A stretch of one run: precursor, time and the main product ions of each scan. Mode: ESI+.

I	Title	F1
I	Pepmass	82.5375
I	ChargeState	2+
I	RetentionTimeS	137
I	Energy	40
71.0295 / 100
62.0243 / 43
71.5302 / 19
72.0282 / 13
100.0245 / 11
62.5249 / 7
55.0548 / 7
63.0230 / 6
80.0348 / 3

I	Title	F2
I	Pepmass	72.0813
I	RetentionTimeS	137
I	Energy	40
55.0548 / 100
72.0812 / 57
57.0580 / 12
61.0110 / 8
55.0182 / 4
53.0391 / 3

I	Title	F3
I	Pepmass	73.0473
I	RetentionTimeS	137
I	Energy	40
71.0295 / 100
55.0548 / 88
73.0473 / 62
62.0243 / 43
61.0110 / 16
71.5299 / 15
56.0580 / 7
62.5246 / 7
56.0499 / 7
62.9900 / 4

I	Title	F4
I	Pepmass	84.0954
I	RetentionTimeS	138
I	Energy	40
72.0283 / 100
63.0230 / 38
56.0502 / 8
67.0549 / 3
81.0336 / 3
53.0028 / 3
56.9657 / 2
71.0296 / 2

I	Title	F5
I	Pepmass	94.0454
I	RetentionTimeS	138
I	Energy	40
71.0296 / 100
62.0243 / 40
72.0282 / 14
82.0142 / 7
63.0230 / 5
67.0546 / 4
80.0350 / 4

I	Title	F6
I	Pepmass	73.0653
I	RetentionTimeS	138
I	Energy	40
71.0295 / 100
55.0548 / 85
73.0651 / 36
62.0243 / 34
61.0110 / 15
71.5302 / 13
56.0499 / 7
56.0581 / 6
53.0389 / 4
62.5247 / 4

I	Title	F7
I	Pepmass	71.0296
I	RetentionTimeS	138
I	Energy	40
55.0548 / 100
71.0295 / 95
62.0244 / 34
57.0578 / 24
53.0391 / 6
56.0499 / 5

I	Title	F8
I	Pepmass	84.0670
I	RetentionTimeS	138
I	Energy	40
72.0282 / 100
63.0230 / 34
56.0501 / 8
53.0029 / 3
67.0547 / 3
81.0339 / 3
56.9655 / 3
71.0297 / 2

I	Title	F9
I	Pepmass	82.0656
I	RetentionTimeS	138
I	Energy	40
71.0295 / 100
62.0243 / 52
55.0548 / 5
80.0347 / 4

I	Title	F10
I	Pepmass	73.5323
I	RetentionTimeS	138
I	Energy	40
71.0295 / 100
55.0547 / 70
62.0243 / 39
71.5300 / 17
61.0109 / 12
72.0283 / 11
62.5253 / 9
56.0501 / 7
56.0582 / 6
57.0339 / 4

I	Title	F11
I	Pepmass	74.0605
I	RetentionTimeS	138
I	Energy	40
74.0604 / 100
71.0296 / 60
62.0243 / 21
71.5303 / 11
72.0287 / 7
57.0339 / 6
62.5250 / 5
63.0232 / 4
56.9656 / 3
56.0498 / 3

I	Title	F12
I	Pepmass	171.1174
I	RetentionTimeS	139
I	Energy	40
125.1120 / 100
124.1059 / 17
87.9937 / 8
126.1151 / 7
88.9906 / 6
107.0010 / 6
171.1187 / 5
106.0046 / 5
70.9801 / 5
130.0167 / 5

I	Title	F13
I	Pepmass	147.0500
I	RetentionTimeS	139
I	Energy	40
119.0491 / 100
84.0442 / 62
91.0539 / 59
86.9923 / 52
129.0690 / 44
51.9412 / 40

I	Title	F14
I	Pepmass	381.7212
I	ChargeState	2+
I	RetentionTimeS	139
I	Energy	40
381.7207 / 100
120.0807 / 28
70.0656 / 27
373.2120 / 20
303.0688 / 6
71.0607 / 6
324.7015 / 6
217.0758 / 5
373.7130 / 5
511.2535 / 5

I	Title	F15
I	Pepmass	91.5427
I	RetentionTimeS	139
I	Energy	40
73.0472 / 100
65.0390 / 30
82.0145 / 22
71.0296 / 21
72.9374 / 19
56.9652 / 8
62.0243 / 7
88.9541 / 4

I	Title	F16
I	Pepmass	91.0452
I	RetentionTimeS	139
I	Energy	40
73.0472 / 100
56.9653 / 46
65.0391 / 26
72.9376 / 18
71.0296 / 17
82.0141 / 13
74.0470 / 6
70.0126 / 5
79.0183 / 4
70.9973 / 4

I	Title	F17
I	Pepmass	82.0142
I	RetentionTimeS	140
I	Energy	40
71.0295 / 100
62.0243 / 51
82.0141 / 14
55.0548 / 6
80.0348 / 4

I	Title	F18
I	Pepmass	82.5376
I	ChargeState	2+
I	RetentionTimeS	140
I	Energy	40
71.0295 / 100
62.0243 / 44
71.5301 / 18
72.0282 / 13
100.0245 / 12
62.5249 / 8
55.0547 / 7
63.0231 / 6
80.0347 / 4

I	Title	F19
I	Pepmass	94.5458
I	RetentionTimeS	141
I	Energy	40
71.0295 / 100
62.0243 / 44
72.0282 / 18
82.0141 / 7
63.0228 / 6
80.0348 / 5
67.0547 / 4

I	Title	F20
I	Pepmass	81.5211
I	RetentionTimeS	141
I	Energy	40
71.0295 / 100
62.0243 / 49
79.0546 / 5
56.9651 / 2

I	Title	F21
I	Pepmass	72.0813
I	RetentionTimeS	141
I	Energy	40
55.0548 / 100
72.0812 / 55
57.0576 / 12
61.0110 / 9
53.0392 / 4
55.0185 / 3
62.5248 / 2
56.0579 / 2

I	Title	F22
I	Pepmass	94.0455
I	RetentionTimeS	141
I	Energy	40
71.0295 / 100
62.0243 / 40
72.0282 / 13
82.0141 / 8
63.0229 / 5
80.0348 / 4
67.0549 / 3

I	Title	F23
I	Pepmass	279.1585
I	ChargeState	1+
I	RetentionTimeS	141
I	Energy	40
149.0231 / 100
70.0658 / 11
86.0970 / 9
57.0707 / 7
150.0267 / 7
72.0811 / 4
110.0721 / 3
84.0809 / 3
121.0293 / 3
120.0798 / 2

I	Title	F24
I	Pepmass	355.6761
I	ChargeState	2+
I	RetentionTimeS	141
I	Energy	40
70.0656 / 100
110.0713 / 88
320.1579 / 67
73.0472 / 41
320.6583 / 29
285.0094 / 23
251.1484 / 17
91.0578 / 16
141.1019 / 14
355.6794 / 13

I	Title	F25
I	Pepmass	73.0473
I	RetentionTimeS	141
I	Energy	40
71.0295 / 100
55.0548 / 81
73.0472 / 60
62.0243 / 41
61.0109 / 16
71.5303 / 12
56.0500 / 8
56.0582 / 6
53.0392 / 4
58.0420 / 4

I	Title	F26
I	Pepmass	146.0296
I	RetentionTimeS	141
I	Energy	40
86.9924 / 100
91.0545 / 69
84.0805 / 60
119.0491 / 55
68.9828 / 50
128.1346 / 44

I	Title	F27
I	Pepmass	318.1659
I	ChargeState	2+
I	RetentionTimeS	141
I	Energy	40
120.0808 / 100
86.0967 / 34
201.1232 / 33
70.0656 / 26
318.1671 / 22
229.1167 / 16
133.0609 / 11
87.0554 / 10
84.0810 / 10
488.2560 / 9

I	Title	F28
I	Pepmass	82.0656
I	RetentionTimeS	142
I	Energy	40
71.0295 / 100
62.0243 / 52
55.0547 / 6
80.0348 / 3

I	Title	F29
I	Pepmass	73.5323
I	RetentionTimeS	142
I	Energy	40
71.0295 / 100
55.0547 / 61
62.0243 / 39
71.5301 / 17
72.0282 / 11
61.0109 / 10
56.0502 / 7
62.5249 / 6
56.0580 / 5
57.0342 / 3

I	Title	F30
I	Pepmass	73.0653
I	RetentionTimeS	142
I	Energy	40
71.0296 / 100
55.0548 / 67
62.0243 / 38
73.0651 / 27
71.5302 / 13
61.0111 / 12
56.0498 / 6
56.0581 / 6
62.5250 / 4
62.9901 / 4

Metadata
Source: Homo sapiens
MS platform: Thermo Q Exactive HF-X Orbitrap
Sample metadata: method: positive ion mode; strain: SNU-668 Erastin-resistant; genotype: non-targeting control shRNA; material: gastric cancer cells; chromatography: Reversed phase; ACQUITY UPLC HSS T3 (100 x 2.1 mm, 1.8 µm); treatment: Control
Study: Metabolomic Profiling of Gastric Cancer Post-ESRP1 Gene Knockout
